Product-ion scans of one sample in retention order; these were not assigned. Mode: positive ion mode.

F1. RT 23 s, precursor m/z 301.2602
Peak m/z | INTENSITY
128.1179 | 0.103
174.1492 | 1.000
175.1518 | 0.101

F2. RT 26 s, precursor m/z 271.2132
Peak m/z | INTENSITY
128.1178 | 0.180
144.1021 | 1.000
145.1049 | 0.101
271.2127 | 0.058

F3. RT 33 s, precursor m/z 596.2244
Peak m/z | INTENSITY
148.0750 | 1.000
149.0793 | 0.064
269.0909 | 0.043
431.1415 | 0.037
596.2216 | 0.391

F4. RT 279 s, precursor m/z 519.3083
Peak m/z | INTENSITY
105.0336 | 0.090
171.1202 | 0.053
175.1151 | 0.030
251.1805 | 0.065
261.1643 | 0.423
262.1690 | 0.062
279.1738 | 0.340
295.1693 | 1.000
296.1685 | 0.113
297.1863 | 0.036
321.1728 | 0.039
321.1982 | 0.035
355.1867 | 0.218
383.2070 | 0.092
401.2130 | 0.049
443.2203 | 0.065
461.2299 | 0.255
462.2413 | 0.057
519.3037 | 0.505

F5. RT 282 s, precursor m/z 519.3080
Peak m/z | INTENSITY
88.0774 | 0.032
137.0950 | 0.038
261.1629 | 0.426
267.1730 | 0.047
277.1583 | 0.047
279.1730 | 0.261
280.1791 | 0.056
295.1682 | 1.000
296.1726 | 0.101
297.1888 | 0.042
321.1839 | 0.050
355.1905 | 0.240
356.1955 | 0.046
383.2244 | 0.064
401.2014 | 0.044
443.2290 | 0.102
461.2371 | 0.203
462.2589 | 0.033
519.3074 | 0.469

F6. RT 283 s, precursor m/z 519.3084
Peak m/z | INTENSITY
105.0323 | 0.061
139.0776 | 0.030
159.1168 | 0.076
171.1156 | 0.064
261.1635 | 0.302
262.1702 | 0.051
267.1760 | 0.041
279.1721 | 0.340
280.1819 | 0.059
295.1682 | 1.000
296.1711 | 0.156
297.1823 | 0.078
321.1770 | 0.050
321.1880 | 0.056
321.2036 | 0.050
355.1933 | 0.155
383.2196 | 0.031
461.2327 | 0.207
517.2856 | 0.038
519.3041 | 0.429

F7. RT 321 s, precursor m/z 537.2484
Peak m/z | INTENSITY
105.0328 | 0.902
161.0949 | 0.293
185.1321 | 0.141
187.1102 | 0.221
207.1074 | 0.135
211.1474 | 0.149
263.1263 | 0.168
267.1704 | 0.440
268.1733 | 0.142
285.1816 | 0.245
293.1544 | 0.480
294.1547 | 0.149
295.1664 | 0.591
311.1631 | 1.000
312.1630 | 0.268
313.1790 | 0.477
314.1841 | 0.143
355.1897 | 0.227
371.1830 | 0.168
373.2041 | 0.167
433.2210 | 0.352
537.2464 | 0.495

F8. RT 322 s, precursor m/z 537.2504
Peak m/z | INTENSITY
105.0326 | 1.000
149.0958 | 0.101
161.0939 | 0.244
163.0738 | 0.100
173.0946 | 0.111
211.1478 | 0.096
249.1591 | 0.093
263.1219 | 0.096
265.1603 | 0.099
267.1711 | 0.325
275.1437 | 0.116
285.1797 | 0.154
293.1540 | 0.337
295.1667 | 0.379
296.1693 | 0.120
311.1604 | 0.796
312.1638 | 0.119
313.1797 | 0.375
355.1894 | 0.191
371.1827 | 0.110
433.2200 | 0.133
537.2474 | 0.399

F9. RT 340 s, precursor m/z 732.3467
Peak m/z | INTENSITY
105.0327 | 0.336
267.1737 | 0.359
277.1574 | 0.292
285.1830 | 0.128
293.1526 | 0.170
295.1664 | 1.000
296.1682 | 0.157
311.1609 | 0.188
313.1788 | 0.785
314.1784 | 0.104
337.1758 | 0.143
353.1725 | 0.138
355.1884 | 0.409
356.1955 | 0.096
373.1987 | 0.220
395.1853 | 0.115
413.1919 | 0.159
455.2036 | 0.164
495.2321 | 0.140
533.2399 | 0.133
655.2715 | 0.763
656.2776 | 0.310

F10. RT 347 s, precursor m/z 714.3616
Peak m/z | INTENSITY
106.0335 | 0.161
123.0592 | 0.091
124.0397 | 0.196
125.0386 | 0.080
166.0495 | 0.098
197.1564 | 0.081
207.1145 | 0.120
255.1356 | 0.091
279.1767 | 0.106
297.1831 | 0.146
352.1942 | 0.078
390.1861 | 0.078
393.1696 | 0.089
402.1986 | 0.118
520.2397 | 0.080
552.2402 | 0.078
554.2782 | 0.282
576.2172 | 0.078
596.2794 | 0.249
597.2888 | 0.083
656.3066 | 1.000
657.3022 | 0.343

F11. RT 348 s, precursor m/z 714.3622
Peak m/z | INTENSITY
83.0500 | 0.095
124.0409 | 0.133
140.0669 | 0.061
163.0726 | 0.063
239.1405 | 0.061
279.1739 | 0.248
294.1700 | 0.064
297.1889 | 0.151
311.1663 | 0.062
311.2014 | 0.067
312.1594 | 0.094
393.1586 | 0.127
420.2062 | 0.084
480.2421 | 0.087
554.2639 | 0.179
555.2819 | 0.097
596.2841 | 0.293
597.2695 | 0.071
656.3028 | 1.000
657.3040 | 0.265
658.3271 | 0.091
714.3614 | 0.692

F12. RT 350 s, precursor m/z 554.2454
Peak m/z | INTENSITY
333.1439 | 0.103
365.1700 | 0.066
393.1644 | 0.656
393.2198 | 0.031
394.1714 | 0.173
453.1873 | 1.000
454.1913 | 0.255
455.1934 | 0.037
554.2426 | 0.601

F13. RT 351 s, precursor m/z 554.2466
Peak m/z | INTENSITY
124.0412 | 0.033
333.1438 | 0.104
365.1712 | 0.072
393.1659 | 0.819
394.1700 | 0.178
395.1728 | 0.039
434.2249 | 0.035
435.2260 | 0.036
453.1876 | 1.000
454.1900 | 0.300
455.1941 | 0.049
495.2288 | 0.039
554.2423 | 0.647

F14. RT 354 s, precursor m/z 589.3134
Peak m/z | INTENSITY
95.0993 | 0.213
97.0634 | 0.187
121.0266 | 0.278
135.0784 | 0.431
145.0966 | 0.167
147.0775 | 0.207
157.9973 | 0.578
161.0954 | 0.295
183.1135 | 0.181
200.1459 | 0.193
229.1036 | 0.204
239.1497 | 0.170
249.1447 | 0.176
257.1209 | 0.181
267.1645 | 0.354
285.1820 | 0.334
293.1572 | 0.402
295.1613 | 0.255
389.1934 | 0.176
433.2031 | 0.190
544.6893 | 0.170
589.3056 | 1.000

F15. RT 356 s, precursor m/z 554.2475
Peak m/z | INTENSITY
124.0389 | 0.280
187.1092 | 0.061
269.1899 | 0.051
287.1928 | 0.055
297.1835 | 0.184
311.1584 | 0.051
313.1819 | 0.071
314.1818 | 0.069
315.1900 | 0.113
333.1462 | 0.091
374.1994 | 0.055
393.1653 | 0.655
394.1671 | 0.121
434.2208 | 0.170
435.2275 | 0.355
436.2256 | 0.064
453.1867 | 1.000
454.1877 | 0.283
455.1942 | 0.054
495.2328 | 0.318
496.2345 | 0.051
554.2434 | 0.683

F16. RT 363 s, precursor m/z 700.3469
Peak m/z | INTENSITY
102.0916 | 0.056
124.0395 | 0.348
125.0448 | 0.057
171.1122 | 0.041
171.1217 | 0.054
185.1015 | 0.038
209.1327 | 0.044
251.1750 | 0.061
269.1853 | 0.068
279.1725 | 0.347
280.1876 | 0.084
297.1857 | 0.097
321.1374 | 0.046
339.1956 | 0.102
399.2153 | 0.095
402.2110 | 0.039
522.2535 | 0.132
582.2700 | 0.070
642.2896 | 1.000
643.2914 | 0.441
644.3003 | 0.062
700.3512 | 0.062

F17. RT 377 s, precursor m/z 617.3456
Peak m/z | INTENSITY
83.0492 | 0.105
105.0333 | 0.291
121.1006 | 0.058
124.0386 | 0.839
125.0439 | 0.086
265.1562 | 0.067
275.1391 | 0.083
279.1729 | 0.087
293.1524 | 1.000
294.1569 | 0.178
295.1653 | 0.140
297.1826 | 0.239
311.1617 | 0.110
313.1769 | 0.240
314.1840 | 0.065
339.1972 | 0.074
381.2033 | 0.051
393.2054 | 0.169
435.2154 | 0.061
495.2386 | 0.534
496.2390 | 0.149
539.2516 | 0.055

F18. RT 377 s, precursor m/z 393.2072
Peak m/z | INTENSITY
83.0489 | 0.677
84.0528 | 0.083
143.0921 | 0.083
149.0214 | 0.309
161.0607 | 0.114
167.0352 | 0.098
195.1185 | 0.087
199.1110 | 0.075
221.1351 | 0.089
233.1281 | 0.113
237.1664 | 0.071
247.1507 | 0.330
248.1506 | 0.079
265.1594 | 0.283
275.1465 | 0.326
276.1494 | 0.068
293.1525 | 1.000
294.1548 | 0.287
295.1641 | 0.065
347.1985 | 0.067
365.2201 | 0.072
393.2053 | 0.145

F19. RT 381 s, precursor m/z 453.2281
Peak m/z | INTENSITY
83.0485 | 0.130
223.1151 | 0.032
237.1654 | 0.058
247.1444 | 0.059
265.1550 | 0.070
275.1405 | 0.133
293.1524 | 1.000
294.1542 | 0.173
295.1672 | 0.100
312.1666 | 0.031
365.2124 | 0.039

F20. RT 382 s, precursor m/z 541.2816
Peak m/z | INTENSITY
83.0494 | 0.119
134.0588 | 0.046
152.0697 | 0.122
153.0721 | 0.043
247.1487 | 0.043
265.1561 | 0.076
275.1413 | 0.113
293.1520 | 1.000
294.1556 | 0.259
393.2036 | 0.095

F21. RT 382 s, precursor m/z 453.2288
Peak m/z | INTENSITY
83.0499 | 0.124
247.1467 | 0.042
251.1407 | 0.030
265.1595 | 0.102
275.1447 | 0.120
293.1522 | 1.000
294.1538 | 0.219
295.1638 | 0.120
365.2080 | 0.038
393.2023 | 0.060

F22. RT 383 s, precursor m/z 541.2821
Peak m/z | INTENSITY
83.0496 | 0.172
247.1470 | 0.064
265.1571 | 0.077
275.1408 | 0.131
293.1524 | 1.000
294.1569 | 0.270
311.1617 | 0.047
365.2098 | 0.030
393.2026 | 0.105
394.2072 | 0.036

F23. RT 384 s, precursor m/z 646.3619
Peak m/z | INTENSITY
83.0482 | 0.040
88.0759 | 1.000
89.0801 | 0.071
105.0321 | 0.053
209.1185 | 0.032
281.1548 | 0.077
293.1527 | 0.276
294.1544 | 0.053
299.1624 | 0.035
309.1471 | 0.225
310.1464 | 0.060
311.1639 | 0.069
327.1576 | 0.113
328.1605 | 0.031
381.2026 | 0.034
393.2015 | 0.046
411.2161 | 0.031
449.1924 | 0.031
467.2055 | 0.056
468.2084 | 0.040

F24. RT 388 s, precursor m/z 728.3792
Peak m/z | INTENSITY
83.0572 | 0.087
124.0361 | 0.260
125.0608 | 0.090
147.0980 | 0.082
171.1149 | 0.090
176.8888 | 0.083
237.1128 | 0.084
293.1496 | 0.119
294.1529 | 0.085
295.1729 | 0.135
297.1745 | 0.109
315.1908 | 0.118
420.2164 | 0.108
481.2149 | 0.093
581.2758 | 0.453
582.1660 | 0.083
582.2725 | 0.249
610.3043 | 0.156
670.3240 | 1.000
670.4294 | 0.105
671.3257 | 0.576
728.3824 | 0.967

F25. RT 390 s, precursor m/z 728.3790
Peak m/z | INTENSITY
97.1005 | 0.050
102.0934 | 0.082
106.0264 | 0.073
124.0447 | 0.057
171.1208 | 0.066
179.1167 | 0.043
251.1747 | 0.083
255.1356 | 0.044
279.1744 | 0.104
297.1940 | 0.055
339.1812 | 0.059
395.0229 | 0.048
438.2193 | 0.059
550.2804 | 0.068
568.2803 | 0.111
582.2805 | 0.125
583.2534 | 0.248
610.2980 | 0.051
670.3220 | 1.000
671.3229 | 0.215
672.3209 | 0.096
728.3832 | 0.752

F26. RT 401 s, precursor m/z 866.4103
Peak m/z | INTENSITY
105.0352 | 0.141
106.0281 | 0.070
124.0389 | 0.195
253.1227 | 0.036
277.1580 | 0.064
295.1704 | 0.118
418.2008 | 0.128
436.2127 | 0.057
478.2236 | 0.048
506.2511 | 0.073
524.2667 | 0.044
566.2681 | 0.114
584.2672 | 0.069
610.2793 | 0.043
626.2978 | 0.141
748.3297 | 0.262
749.3409 | 0.148
750.3447 | 0.052
808.3537 | 1.000
809.3555 | 0.543
810.3467 | 0.063
866.3995 | 0.313

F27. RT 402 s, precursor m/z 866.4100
Peak m/z | INTENSITY
105.0341 | 0.122
109.0999 | 0.065
124.0384 | 0.182
260.1293 | 0.058
277.1658 | 0.065
295.1678 | 0.121
418.1973 | 0.072
478.2193 | 0.059
496.2246 | 0.058
506.2540 | 0.075
566.2814 | 0.108
583.2497 | 0.065
584.2878 | 0.061
626.2997 | 0.120
627.3021 | 0.093
660.2759 | 0.068
748.3299 | 0.208
749.3372 | 0.128
808.3531 | 1.000
809.3544 | 0.675
810.3721 | 0.099
866.4003 | 0.400

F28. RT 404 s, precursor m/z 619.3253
Peak m/z | INTENSITY
83.0540 | 0.101
124.0394 | 0.118
173.0967 | 0.188
173.1316 | 0.094
175.1028 | 0.111
201.0904 | 0.138
213.1258 | 0.186
215.1426 | 0.103
225.1263 | 0.108
237.1544 | 0.096
241.1598 | 0.184
251.1788 | 0.174
269.1878 | 0.185
279.1453 | 0.108
279.1716 | 0.312
297.1852 | 1.000
349.1687 | 0.122
385.2372 | 0.139
397.2393 | 0.117
403.2434 | 0.104
445.2562 | 0.367
545.3084 | 0.417

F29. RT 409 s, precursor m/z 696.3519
Peak m/z | INTENSITY
82.9432 | 0.188
88.0749 | 0.188
107.0513 | 0.186
123.0438 | 0.177
124.0396 | 0.325
150.0565 | 0.180
161.1364 | 0.171
237.1618 | 0.220
247.1468 | 0.188
265.1612 | 0.302
293.1521 | 1.000
293.1891 | 0.246
311.1640 | 0.270
313.1648 | 0.186
462.2244 | 0.183
462.2834 | 0.203
519.0679 | 0.165
633.7397 | 0.162
638.2814 | 0.461
639.3094 | 0.313
658.2190 | 0.249
694.3196 | 0.304

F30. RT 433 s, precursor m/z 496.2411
Peak m/z | INTENSITY
201.0553 | 0.032
335.1595 | 0.309
336.1624 | 0.050
395.1814 | 0.802
396.1847 | 0.196
435.2114 | 0.097
436.2099 | 0.029
496.2375 | 1.000

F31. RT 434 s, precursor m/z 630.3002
Peak m/z | INTENSITY
333.1479 | 0.041
421.1962 | 0.035
509.2504 | 0.475
510.2523 | 0.139
511.2465 | 0.039
569.2712 | 1.000
570.2745 | 0.335
571.2755 | 0.084
630.2971 | 0.251

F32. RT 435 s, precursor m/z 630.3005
Peak m/z | INTENSITY
421.1944 | 0.035
509.2493 | 0.515
510.2506 | 0.156
511.2389 | 0.030
569.2708 | 1.000
570.2734 | 0.364
571.2789 | 0.083
630.2959 | 0.247

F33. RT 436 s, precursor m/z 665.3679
Peak m/z | INTENSITY
102.0934 | 0.362
219.1161 | 0.224
233.1277 | 0.416
235.1503 | 0.213
261.1244 | 0.276
263.1279 | 0.278
273.1204 | 0.173
279.1354 | 0.209
293.1513 | 0.218
295.1624 | 0.229
296.1596 | 0.200
313.1809 | 0.390
321.1434 | 0.299
323.1557 | 0.229
323.1803 | 0.220
351.1597 | 1.000
369.1706 | 0.194
379.1881 | 0.274
439.2106 | 0.584
496.2303 | 0.172
622.2747 | 0.414
623.2640 | 0.300

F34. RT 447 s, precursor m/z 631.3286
Peak m/z | INTENSITY
105.0330 | 0.645
107.0488 | 0.104
109.0994 | 0.100
213.1277 | 0.094
251.1781 | 0.175
269.1899 | 0.382
279.1720 | 0.425
280.1776 | 0.115
287.2013 | 0.091
297.1842 | 1.000
298.1867 | 0.200
315.1935 | 0.393
316.1983 | 0.091
329.2114 | 0.109
357.2057 | 0.127
371.2210 | 0.145
389.2308 | 0.125
419.2183 | 0.180
449.2519 | 0.109
553.2786 | 0.186
595.2898 | 0.339
596.2922 | 0.124

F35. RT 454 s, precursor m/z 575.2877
Peak m/z | INTENSITY
173.0949 | 0.119
181.1008 | 0.059
221.1315 | 0.094
223.1112 | 0.071
223.1467 | 0.163
235.1466 | 0.195
247.1477 | 0.144
251.1413 | 0.207
263.1425 | 0.480
264.1452 | 0.091
265.1573 | 0.502
266.1632 | 0.104
275.1426 | 0.122
281.1539 | 0.121
283.1678 | 0.152
293.1526 | 1.000
294.1558 | 0.207
311.1627 | 0.322
353.1725 | 0.198
367.1879 | 0.105
381.2038 | 0.139
515.2638 | 0.065

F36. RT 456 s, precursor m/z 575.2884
Peak m/z | INTENSITY
173.0952 | 0.121
221.1320 | 0.120
223.1106 | 0.078
223.1467 | 0.135
235.1469 | 0.194
247.1467 | 0.115
251.1425 | 0.242
263.1418 | 0.486
264.1453 | 0.104
265.1579 | 0.470
266.1615 | 0.099
275.1422 | 0.144
281.1528 | 0.129
283.1687 | 0.168
293.1531 | 1.000
294.1561 | 0.230
311.1628 | 0.333
312.1663 | 0.075
353.1732 | 0.229
367.1898 | 0.133
381.2053 | 0.174
515.2634 | 0.068

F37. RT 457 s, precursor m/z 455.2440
Peak m/z | INTENSITY
107.0470 | 0.136
173.0959 | 0.145
219.1192 | 0.088
221.1310 | 0.115
223.1507 | 0.083
233.1316 | 0.081
235.1464 | 0.176
247.1489 | 0.236
248.1122 | 0.062
249.1611 | 0.060
251.1433 | 0.276
263.1425 | 0.572
264.1453 | 0.108
265.1585 | 0.314
275.1445 | 0.146
281.1552 | 0.155
293.1522 | 1.000
294.1539 | 0.177
311.1642 | 0.190
351.1966 | 0.084
367.1899 | 0.112
381.2048 | 0.372

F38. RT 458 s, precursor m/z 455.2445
Peak m/z | INTENSITY
173.0948 | 0.121
221.1300 | 0.070
223.1451 | 0.088
233.1302 | 0.068
235.1452 | 0.078
247.1478 | 0.224
248.1196 | 0.066
251.1421 | 0.237
252.1513 | 0.078
263.1417 | 0.713
264.1440 | 0.130
265.1579 | 0.269
275.1420 | 0.170
281.1524 | 0.174
293.1522 | 1.000
294.1578 | 0.207
311.1627 | 0.204
351.1921 | 0.167
367.1837 | 0.065
368.1927 | 0.063
381.2044 | 0.302
382.2082 | 0.081

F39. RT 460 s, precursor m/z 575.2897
Peak m/z | INTENSITY
173.0955 | 0.127
221.1319 | 0.118
223.1117 | 0.076
223.1472 | 0.137
235.1476 | 0.198
247.1476 | 0.128
251.1426 | 0.236
263.1428 | 0.476
264.1458 | 0.105
265.1583 | 0.445
266.1615 | 0.091
275.1425 | 0.119
281.1531 | 0.122
283.1685 | 0.179
293.1538 | 1.000
294.1563 | 0.216
311.1638 | 0.331
312.1666 | 0.065
353.1737 | 0.229
367.1899 | 0.136
381.2056 | 0.165
515.2634 | 0.081

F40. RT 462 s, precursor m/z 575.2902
Peak m/z | INTENSITY
173.0957 | 0.126
221.1318 | 0.109
223.1110 | 0.076
223.1475 | 0.126
235.1474 | 0.181
247.1477 | 0.130
251.1425 | 0.217
263.1427 | 0.467
264.1455 | 0.093
265.1583 | 0.430
266.1613 | 0.088
275.1427 | 0.130
281.1530 | 0.119
283.1688 | 0.166
293.1536 | 1.000
294.1562 | 0.197
311.1637 | 0.312
312.1659 | 0.068
353.1741 | 0.221
367.1897 | 0.145
381.2056 | 0.158
515.2625 | 0.082

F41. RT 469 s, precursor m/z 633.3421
Peak m/z | INTENSITY
83.0545 | 0.361
95.0530 | 0.414
145.0966 | 0.276
157.9985 | 0.986
257.1939 | 0.276
265.1569 | 0.505
266.1623 | 0.541
267.1666 | 0.429
276.1418 | 0.307
283.1692 | 0.510
285.1801 | 0.604
293.1493 | 0.474
294.1556 | 0.350
295.1638 | 0.742
297.1876 | 0.339
298.1884 | 0.257
311.1644 | 0.623
312.1667 | 0.682
313.1826 | 0.761
475.2430 | 0.605
515.2678 | 1.000
516.2654 | 0.409

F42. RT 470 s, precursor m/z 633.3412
Peak m/z | INTENSITY
83.0489 | 0.507
173.0966 | 0.236
225.1267 | 0.529
249.1643 | 0.219
257.1887 | 0.224
265.1557 | 0.205
267.1735 | 0.795
283.1663 | 0.332
284.1705 | 0.243
285.1710 | 0.241
293.1479 | 0.491
295.1683 | 0.677
311.1569 | 0.227
313.1834 | 0.880
315.1974 | 0.302
316.2006 | 0.293
329.1757 | 0.476
331.1854 | 0.299
337.1800 | 0.194
357.2035 | 0.203
475.2245 | 0.549
515.2638 | 1.000

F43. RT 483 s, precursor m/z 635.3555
Peak m/z | INTENSITY
83.0494 | 0.234
143.0876 | 0.160
145.0988 | 0.137
171.1089 | 0.137
211.1120 | 0.163
225.1191 | 0.203
225.1620 | 0.194
249.1651 | 0.159
257.1963 | 0.138
267.1721 | 0.689
277.1534 | 0.313
285.1828 | 0.484
295.1700 | 0.420
313.1830 | 1.000
314.1857 | 0.294
355.1897 | 0.143
415.2100 | 0.139
457.2822 | 0.154
515.2544 | 0.216
516.2699 | 0.238
517.2746 | 0.662
573.2413 | 0.152

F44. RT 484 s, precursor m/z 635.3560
Peak m/z | INTENSITY
83.0468 | 0.234
161.0954 | 0.160
173.0983 | 0.134
201.1256 | 0.242
225.1622 | 0.125
241.1237 | 0.121
243.1625 | 0.149
253.1594 | 0.125
257.1221 | 0.136
267.1732 | 0.762
277.1582 | 0.239
279.1900 | 0.171
295.1682 | 0.658
299.1579 | 0.159
313.1761 | 0.630
315.1945 | 0.206
373.1972 | 0.146
515.2607 | 0.178
517.2814 | 1.000
518.2866 | 0.186
573.2499 | 0.209
574.2522 | 0.163

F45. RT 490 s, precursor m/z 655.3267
Peak m/z | INTENSITY
105.0330 | 0.912
161.0969 | 0.235
171.1170 | 0.161
173.0959 | 0.280
229.1203 | 0.240
235.1458 | 0.296
239.1351 | 0.187
249.1604 | 0.280
253.1563 | 0.243
265.1543 | 0.507
267.1746 | 0.438
277.1578 | 0.367
278.1545 | 0.175
285.1835 | 0.369
295.1687 | 0.808
296.1668 | 0.239
313.1739 | 0.772
355.1915 | 0.250
415.2109 | 0.160
475.2299 | 0.646
537.2424 | 1.000
538.2454 | 0.210

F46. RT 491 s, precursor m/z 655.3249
Peak m/z | INTENSITY
105.0338 | 0.589
161.0950 | 0.177
173.0945 | 0.258
177.0880 | 0.144
211.1133 | 0.144
235.1467 | 0.129
239.1458 | 0.169
239.1809 | 0.128
247.1447 | 0.190
249.1673 | 0.144
253.1576 | 0.208
265.1608 | 0.321
267.1687 | 0.367
277.1552 | 0.344
285.1794 | 0.260
295.1700 | 0.343
296.1778 | 0.196
313.1776 | 0.377
355.1968 | 0.129
475.2320 | 1.000
537.2448 | 0.990
538.2546 | 0.150

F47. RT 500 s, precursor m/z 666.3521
Peak m/z | INTENSITY
173.0935 | 0.059
175.1113 | 1.000
176.1144 | 0.123
245.1521 | 0.579
246.1550 | 0.076
247.1481 | 0.052
263.1415 | 0.052
265.1577 | 0.147
283.1657 | 0.090
293.1527 | 0.212
294.1556 | 0.053
311.1646 | 0.225
312.1680 | 0.053
353.1769 | 0.066
381.2068 | 0.165
382.2101 | 0.064
399.2188 | 0.116
441.2253 | 0.135
469.2585 | 0.180
470.2639 | 0.060
529.2770 | 0.337
530.2797 | 0.115

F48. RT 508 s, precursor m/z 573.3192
Peak m/z | INTENSITY
105.0330 | 0.220
107.0459 | 0.156
157.0999 | 0.121
209.0979 | 0.136
225.1662 | 0.108
253.1936 | 0.125
267.1704 | 0.134
271.2090 | 0.177
277.1597 | 0.181
281.1906 | 0.624
282.1960 | 0.175
295.1682 | 0.657
299.2003 | 1.000
313.1789 | 0.211
317.2179 | 0.139
355.1892 | 0.120
373.2352 | 0.239
391.2551 | 0.118
433.2556 | 0.196
453.2232 | 0.215
454.2267 | 0.111
537.2826 | 0.156

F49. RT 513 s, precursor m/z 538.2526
Peak m/z | INTENSITY
225.1298 | 0.032
239.0682 | 0.036
267.1742 | 0.078
268.1780 | 0.042
295.1651 | 0.058
296.1751 | 0.067
327.1929 | 0.050
335.1614 | 0.037
349.1766 | 0.116
377.1702 | 0.279
378.1758 | 0.083
395.1811 | 0.064
437.1919 | 1.000
438.1949 | 0.248
439.1967 | 0.065
477.2225 | 0.468
478.2307 | 0.108
479.2336 | 0.033
538.2470 | 0.658

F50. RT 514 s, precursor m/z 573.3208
Peak m/z | INTENSITY
83.0496 | 0.113
105.0359 | 0.128
161.0574 | 0.109
211.1094 | 0.097
212.1127 | 0.068
213.1025 | 0.067
237.1281 | 0.146
239.1403 | 0.079
249.1614 | 0.068
253.1208 | 0.099
267.1727 | 0.333
277.1621 | 0.211
285.1821 | 0.074
295.1674 | 1.000
313.1772 | 0.501
331.1875 | 0.128
337.1804 | 0.213
355.1896 | 0.304
377.2151 | 0.114
454.2288 | 0.080
495.2783 | 0.074
573.3160 | 0.484

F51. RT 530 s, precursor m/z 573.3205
Peak m/z | INTENSITY
143.0920 | 0.179
187.1036 | 0.280
197.1311 | 0.164
201.0890 | 0.193
223.1206 | 0.274
226.0972 | 0.272
249.1613 | 0.338
250.2785 | 0.182
265.1568 | 0.369
277.1582 | 0.435
293.1467 | 0.660
295.1711 | 1.000
299.2006 | 0.470
311.1582 | 0.522
311.1942 | 0.172
312.1664 | 0.272
313.1713 | 0.198
355.1877 | 0.639
394.2038 | 0.179
395.2213 | 0.248
511.2527 | 0.201
571.2767 | 0.201

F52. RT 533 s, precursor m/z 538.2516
Peak m/z | INTENSITY
225.1232 | 0.036
251.1828 | 0.045
267.1736 | 0.106
289.1627 | 0.032
295.1662 | 0.122
327.1931 | 0.041
335.1557 | 0.035
349.1743 | 0.141
357.1878 | 0.066
377.1708 | 0.251
378.1758 | 0.086
395.1832 | 0.061
437.1933 | 1.000
438.1970 | 0.227
439.1973 | 0.034
477.2231 | 0.351
478.2233 | 0.098
538.2473 | 0.544

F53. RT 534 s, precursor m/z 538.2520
Peak m/z | INTENSITY
173.0965 | 0.034
251.1807 | 0.042
267.1752 | 0.150
295.1660 | 0.111
296.1712 | 0.047
297.1783 | 0.033
327.1965 | 0.060
335.1619 | 0.031
349.1764 | 0.131
356.1926 | 0.043
357.1905 | 0.065
377.1688 | 0.294
378.1758 | 0.053
395.1841 | 0.064
437.1918 | 1.000
438.1956 | 0.272
439.1965 | 0.042
477.2233 | 0.341
478.2248 | 0.092
538.2460 | 0.599

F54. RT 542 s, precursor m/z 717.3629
Peak m/z | INTENSITY
120.0431 | 0.067
133.0951 | 0.078
161.0973 | 0.138
171.1222 | 0.083
198.1338 | 0.062
237.1626 | 0.062
239.1393 | 0.059
251.1840 | 0.144
257.0866 | 0.091
269.1850 | 0.085
279.1685 | 0.136
297.1867 | 0.267
298.1859 | 0.063
313.1788 | 0.141
313.2149 | 0.068
357.2054 | 0.299
417.2278 | 1.000
418.2279 | 0.373
419.2305 | 0.140
420.2108 | 0.065
657.3340 | 0.201
658.3500 | 0.094

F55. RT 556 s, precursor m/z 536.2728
Peak m/z | INTENSITY
295.1705 | 0.092
296.1721 | 0.035
335.1604 | 0.137
336.1653 | 0.030
435.2136 | 1.000
436.2162 | 0.244
437.2206 | 0.049
536.2692 | 0.209

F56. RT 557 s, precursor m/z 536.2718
Peak m/z | INTENSITY
267.1754 | 0.036
295.1683 | 0.156
296.1719 | 0.061
335.1618 | 0.159
417.2008 | 0.033
435.2126 | 1.000
436.2165 | 0.306
437.2192 | 0.055
536.2672 | 0.249

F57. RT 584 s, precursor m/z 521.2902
Peak m/z | INTENSITY
295.1689 | 0.028
313.1786 | 0.023
335.1601 | 0.040
353.1709 | 0.481
353.2103 | 0.032
354.1765 | 0.091
521.2852 | 1.000

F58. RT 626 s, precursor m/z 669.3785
Peak m/z | INTENSITY
80.9476 | 0.207
121.0245 | 0.385
157.1010 | 0.272
173.0944 | 0.275
175.1103 | 0.385
178.1258 | 0.224
201.1241 | 0.253
209.1357 | 0.214
235.1129 | 0.270
265.1599 | 0.963
277.1601 | 0.754
293.1569 | 0.355
295.1634 | 1.000
296.1646 | 0.377
311.1591 | 0.226
313.1791 | 0.207
337.1785 | 0.443
338.1808 | 0.212
355.1816 | 0.290
356.1876 | 0.214
383.2205 | 0.316
669.3795 | 0.224

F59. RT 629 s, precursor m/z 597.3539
Peak m/z | INTENSITY
83.0494 | 0.131
107.0509 | 0.344
107.0837 | 0.132
145.1030 | 0.163
149.0967 | 0.282
185.0959 | 0.154
189.0906 | 0.250
197.1336 | 0.191
199.1109 | 0.132
201.0888 | 0.163
207.1010 | 0.246
237.1642 | 0.159
247.1579 | 0.165
265.1583 | 0.148
275.1421 | 0.408
283.1691 | 0.234
293.1540 | 1.000
311.1621 | 0.856
312.1702 | 0.251
399.2122 | 0.298
459.2578 | 0.164
479.2540 | 0.166

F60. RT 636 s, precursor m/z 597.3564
Peak m/z | INTENSITY
95.0857 | 0.097
149.0954 | 0.124
150.0994 | 0.095
159.1154 | 0.091
161.0949 | 0.286
217.1215 | 0.129
251.1803 | 0.137
255.1791 | 0.161
260.1168 | 0.101
265.1467 | 0.103
267.1802 | 0.138
275.1545 | 0.102
293.1530 | 0.207
311.1659 | 0.602
312.1753 | 0.113
357.2021 | 0.095
399.2133 | 0.852
399.2584 | 0.102
400.2116 | 0.184
459.2353 | 1.000
460.2422 | 0.152
597.3495 | 0.190

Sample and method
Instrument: Maxis II q-TOF
Preparation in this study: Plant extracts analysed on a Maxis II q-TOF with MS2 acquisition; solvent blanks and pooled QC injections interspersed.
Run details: run type: pooled QC
Study: Various plant parts
Tags: Euphorbia, LC-MS
Accession: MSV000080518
